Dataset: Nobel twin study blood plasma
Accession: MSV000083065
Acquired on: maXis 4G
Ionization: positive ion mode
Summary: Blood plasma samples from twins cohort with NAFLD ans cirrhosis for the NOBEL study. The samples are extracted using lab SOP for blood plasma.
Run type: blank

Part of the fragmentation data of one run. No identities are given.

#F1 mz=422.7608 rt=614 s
367.1928 [100.0]
184.0737 [29.3]
337.1669 [20.2]
124.9974 [18.6]
86.0949 [17.6]
422.7586 [17.1]
339.1705 [15.5]
185.0751 [13.1]
405.7372 [12.6]
159.0155 [12.4]
237.2334 [12.4]
218.9915 [12.1]
209.0842 [10.9]
217.0963 [10.9]
350.1966 [10.9]
209.0432 [10.5]
368.2065 [10.2]
118.9799 [9.8]

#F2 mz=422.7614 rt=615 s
367.1924 [100.0]
184.0724 [81.9]
86.0950 [64.8]
163.0134 [54.9]
368.2004 [42.7]
389.2528 [37.5]
363.2199 [22.9]
385.1913 [22.2]
421.1657 [21.8]
159.0163 [21.5]
390.2604 [20.1]
341.1711 [19.8]
339.1683 [19.5]
371.1879 [18.8]
390.7570 [18.8]
169.0297 [18.1]
260.0650 [17.4]
337.1682 [17.4]

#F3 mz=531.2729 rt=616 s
119.0852 [100.0]
133.0631 [18.0]
120.0906 [10.3]
531.2661 [9.8]
135.0801 [7.9]
80.0543 [5.6]
119.0059 [5.3]
263.1250 [5.2]
273.0058 [5.2]
411.1820 [5.2]
524.0245 [5.2]
398.2263 [5.1]
367.1570 [4.9]
379.2831 [4.7]
111.0426 [4.4]
412.1960 [4.3]
127.0401 [4.2]
340.1940 [4.2]

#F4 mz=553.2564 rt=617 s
553.2536 [100.0]
478.3311 [12.1]
527.9928 [10.9]
355.0688 [5.3]
115.9628 [5.0]
423.2624 [4.4]
551.2761 [4.3]
511.7510 [4.2]
293.1439 [4.1]
372.2742 [4.0]
471.9984 [4.0]
105.0716 [3.8]
207.1696 [3.8]
81.0695 [3.5]
537.4500 [3.5]
224.0670 [3.5]
290.1112 [3.5]
339.2248 [3.5]

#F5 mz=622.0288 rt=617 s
622.0280 [100.0]
477.9899 [18.9]
540.0062 [12.2]
184.0736 [9.7]
393.9656 [8.7]
455.9870 [7.6]
254.9344 [6.1]
142.8867 [5.9]
469.7710 [5.9]
227.9221 [5.8]
180.9842 [5.5]
228.9083 [5.4]
287.9453 [4.8]
292.9270 [4.8]
619.4478 [4.7]
445.7375 [4.4]
177.1143 [4.3]
248.9187 [4.3]

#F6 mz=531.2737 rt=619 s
119.0842 [100.0]
120.0899 [20.7]
263.1290 [18.4]
133.0638 [16.9]
531.2698 [14.6]
397.1883 [12.8]
529.3752 [11.9]
251.0593 [11.7]
510.3112 [10.8]
182.8810 [9.9]
296.2216 [9.7]
354.1850 [9.0]
411.1868 [9.0]
123.0795 [8.5]
204.9980 [8.5]
282.8731 [8.5]
109.0655 [8.3]
403.9348 [8.3]

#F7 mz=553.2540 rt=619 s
553.2575 [100.0]
367.2030 [8.3]
497.3157 [6.2]
528.5021 [6.2]
222.0345 [5.7]
118.9484 [5.5]
299.3654 [5.3]
538.2640 [5.2]
119.0817 [5.1]
141.9950 [5.1]
271.7527 [5.1]
138.1015 [5.0]
155.9836 [4.8]
478.3303 [4.8]
300.0679 [4.7]
490.3411 [4.7]
536.9915 [4.7]
115.9673 [4.6]

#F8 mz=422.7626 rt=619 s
367.1945 [100.0]
390.2644 [59.8]
184.0727 [55.6]
337.1689 [49.5]
368.2022 [36.9]
163.0151 [31.3]
390.7614 [31.3]
189.0092 [29.0]
371.1934 [25.7]
369.1946 [24.8]
421.1893 [24.8]
174.9943 [24.3]
381.7723 [23.8]
289.0142 [22.4]
156.9777 [21.5]
419.2541 [21.5]
163.9774 [19.6]
201.0137 [19.6]

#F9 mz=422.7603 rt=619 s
367.1946 [100.0]
368.1989 [79.3]
184.0748 [70.9]
86.0949 [52.3]
153.0181 [27.3]
163.0156 [26.9]
422.7613 [26.5]
390.7509 [23.3]
136.0772 [21.8]
380.7833 [20.7]
313.2010 [20.4]
345.2091 [20.4]
353.1761 [20.0]
291.1264 [19.6]
331.2081 [18.9]
253.1462 [18.2]
105.0733 [17.8]
418.2856 [17.8]

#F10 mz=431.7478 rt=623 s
184.0734 [100.0]
86.0954 [48.3]
382.1719 [44.5]
189.0069 [39.6]
163.0105 [37.1]
419.2577 [28.7]
168.9839 [25.9]
155.0191 [24.4]
185.0110 [23.9]
140.9836 [23.6]
231.0650 [23.6]
174.9877 [22.4]
190.9958 [22.1]
165.0228 [20.7]
269.0637 [20.1]
219.0116 [19.5]
151.0097 [19.0]
148.9918 [18.7]

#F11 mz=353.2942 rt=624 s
184.0722 [100.0]
264.2686 [23.9]
124.9997 [18.5]
331.3013 [16.2]
95.0864 [15.7]
331.9837 [13.4]
131.0893 [12.2]
97.0998 [11.7]
81.0703 [9.2]
111.0619 [9.2]
77.0023 [8.9]
78.0082 [8.7]
221.1496 [8.7]
349.3054 [8.7]
132.9857 [8.5]
126.0091 [8.2]
239.2351 [8.2]
313.2912 [8.0]

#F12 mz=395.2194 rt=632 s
367.1949 [100.0]
349.1850 [65.3]
331.1854 [37.6]
184.0755 [35.8]
189.0058 [21.8]
170.9928 [19.5]
395.2179 [19.3]
313.1612 [18.9]
372.2052 [18.1]
353.2794 [15.4]
198.9974 [13.9]
333.1819 [13.9]
349.1424 [12.7]
185.0533 [12.3]
157.0074 [11.4]
369.1902 [11.4]
142.9971 [11.2]
209.0754 [10.4]

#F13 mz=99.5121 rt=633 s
97.0091 [100.0]
88.0036 [59.8]
89.0025 [22.1]
98.0099 [15.9]
79.0002 [4.7]
84.9440 [3.5]

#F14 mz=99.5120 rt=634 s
97.0093 [100.0]
88.0039 [74.6]
89.0013 [23.0]
98.0070 [21.1]
83.9976 [13.5]
78.9982 [5.4]
97.1058 [5.1]

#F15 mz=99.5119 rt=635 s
88.0036 [100.0]
97.0081 [37.8]
93.0018 [16.5]
84.9447 [9.6]
85.9333 [8.5]
83.9945 [7.1]
78.9983 [5.9]
89.9491 [5.7]

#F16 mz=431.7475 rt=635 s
184.0725 [100.0]
382.1739 [48.7]
86.0953 [46.4]
140.9825 [43.5]
189.0076 [39.3]
182.9988 [29.9]
124.9983 [29.5]
225.0362 [28.2]
163.0181 [25.3]
190.9999 [25.0]
181.0292 [24.4]
431.7463 [23.7]
142.9790 [23.4]
418.2859 [23.0]
240.1044 [22.1]
410.2273 [20.8]
219.0227 [20.5]
240.9890 [20.5]

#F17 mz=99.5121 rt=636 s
88.0035 [100.0]
97.0086 [58.6]
98.0066 [19.1]
89.0018 [12.3]
78.9979 [9.9]
79.9962 [7.0]

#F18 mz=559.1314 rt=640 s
559.1302 [100.0]
125.0000 [11.2]
371.0981 [11.0]
383.1510 [10.7]
385.2502 [10.5]
464.7361 [10.5]
306.0967 [9.5]
184.0762 [8.8]
286.0090 [8.3]
393.7755 [8.1]
171.0444 [7.9]
312.6646 [7.6]
190.9916 [7.4]
396.0181 [7.1]
217.0056 [6.9]
282.0561 [6.9]
95.0846 [6.7]
192.0085 [6.7]

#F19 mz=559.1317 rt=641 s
559.1287 [100.0]
227.0431 [21.7]
373.1088 [15.1]
184.0724 [12.2]
81.0721 [9.4]
421.2996 [8.6]
181.0898 [8.4]
357.0665 [8.4]
367.9541 [8.4]
507.7085 [8.2]
497.1705 [7.9]
133.1007 [7.6]
151.0395 [7.6]
226.0482 [7.6]
538.0278 [7.0]
363.2705 [6.7]
203.9675 [6.5]
269.0027 [6.4]

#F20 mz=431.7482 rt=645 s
184.0732 [100.0]
86.0971 [70.3]
125.0000 [44.3]
140.9834 [32.4]
382.1721 [29.3]
163.0113 [26.0]
183.0293 [25.0]
177.0201 [22.4]
419.2615 [22.4]
170.9939 [22.1]
189.0045 [21.9]
253.0467 [21.7]
198.0178 [19.0]
205.0125 [19.0]
217.0228 [18.8]
274.9944 [18.6]
236.0140 [18.3]
234.0223 [17.9]

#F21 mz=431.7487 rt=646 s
184.0750 [100.0]
125.0012 [62.7]
86.0961 [61.8]
382.1673 [32.7]
142.9771 [24.4]
163.0151 [23.7]
201.0443 [22.1]
230.9991 [21.9]
174.9868 [21.2]
213.0218 [20.0]
168.9939 [18.7]
189.0067 [18.0]
238.0399 [18.0]
231.0289 [17.7]
170.9864 [15.2]
260.9795 [15.0]
194.9959 [14.5]
199.0013 [14.1]

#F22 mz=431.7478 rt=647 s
184.0736 [100.0]
86.0977 [52.1]
124.9996 [28.5]
189.0045 [22.2]
419.2538 [21.9]
382.1736 [17.9]
211.0274 [17.1]
163.0149 [16.9]
201.0025 [15.7]
140.9866 [14.9]
193.0133 [14.5]
289.0705 [14.4]
101.0595 [13.3]
204.0188 [12.8]
174.9903 [12.3]
170.9983 [12.1]
181.0245 [12.1]
229.0306 [11.6]

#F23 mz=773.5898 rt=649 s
184.0730 [100.0]
770.5750 [11.2]
124.9986 [9.2]
185.0757 [6.6]
771.5732 [5.9]
773.6003 [4.6]
769.5889 [3.6]
86.0964 [2.9]

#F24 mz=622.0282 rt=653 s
622.0306 [100.0]
540.0072 [16.1]
413.9773 [8.7]
87.0990 [6.9]
243.9366 [5.9]
558.0251 [5.7]
245.9352 [5.6]
228.9062 [5.3]
184.0707 [5.2]
541.0095 [4.9]
559.4270 [4.8]
371.9625 [4.7]
333.9314 [4.4]
393.9694 [4.4]
193.1244 [4.3]
483.4923 [4.1]
478.9764 [4.1]
309.9466 [3.8]

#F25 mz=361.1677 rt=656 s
184.0720 [100.0]
250.2552 [74.7]
359.3316 [32.9]
361.1633 [32.2]
264.2679 [24.3]
185.0750 [21.4]
265.2701 [21.4]
151.0380 [17.9]
121.0953 [16.1]
143.0109 [15.4]
253.1145 [15.4]
231.0353 [14.6]
174.9872 [13.9]
99.1223 [13.6]
185.0126 [13.6]
258.8688 [13.6]
254.2487 [12.5]
270.2757 [12.5]

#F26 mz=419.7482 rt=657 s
184.0736 [100.0]
86.0970 [34.3]
163.0147 [30.2]
211.0290 [23.7]
140.9827 [21.7]
166.0612 [17.6]
251.0310 [16.2]
358.1715 [15.9]
263.0562 [14.7]
170.9781 [14.0]
182.9934 [13.8]
361.1815 [13.0]
202.0494 [12.8]
231.0303 [12.8]
157.0183 [12.6]
189.0052 [12.1]
366.1933 [11.8]
154.9638 [11.6]

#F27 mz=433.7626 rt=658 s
184.0719 [100.0]
86.0964 [36.0]
163.0138 [27.3]
125.0008 [20.2]
150.9778 [15.5]
426.7887 [14.4]
140.9837 [12.7]
185.0016 [12.4]
181.0502 [12.1]
211.0264 [11.9]
360.2124 [10.9]
225.0113 [10.7]
358.1717 [10.7]
184.0395 [10.4]
209.0852 [10.2]
181.0270 [10.1]
361.1637 [9.8]
185.0777 [9.4]

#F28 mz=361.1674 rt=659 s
184.0730 [100.0]
264.2629 [17.4]
251.2605 [14.7]
359.1676 [14.1]
203.0235 [12.8]
117.0693 [12.5]
250.2557 [11.9]
143.0060 [11.6]
223.2249 [11.6]
357.9116 [11.6]
229.0468 [11.3]
247.0948 [11.3]
154.9974 [10.4]
158.9713 [9.5]
219.0643 [9.5]
126.0978 [9.2]
262.2472 [9.2]
124.9953 [8.9]

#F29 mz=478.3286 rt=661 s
478.3347 [100.0]
271.0831 [11.9]
365.1581 [11.0]
86.0992 [10.8]
240.1024 [9.4]
98.0736 [9.1]
323.1833 [9.1]
83.0845 [8.8]
250.2535 [8.6]
219.0604 [8.3]
355.9865 [7.7]
137.0084 [7.2]
368.2877 [6.9]
265.1251 [6.6]
180.1349 [5.8]
420.2672 [5.8]
453.2345 [5.8]
164.0171 [5.2]

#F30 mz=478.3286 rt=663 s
478.3263 [100.0]
424.7668 [12.6]
433.7678 [12.0]
476.3906 [12.0]
99.0337 [11.7]
167.9717 [11.7]
214.0421 [11.4]
238.0903 [11.4]
147.1228 [11.1]
193.0870 [11.1]
113.1328 [10.8]
193.9445 [10.8]
278.0652 [10.8]
203.1758 [10.5]
344.1926 [10.5]
396.2610 [10.5]
191.1259 [9.9]
362.2119 [9.9]
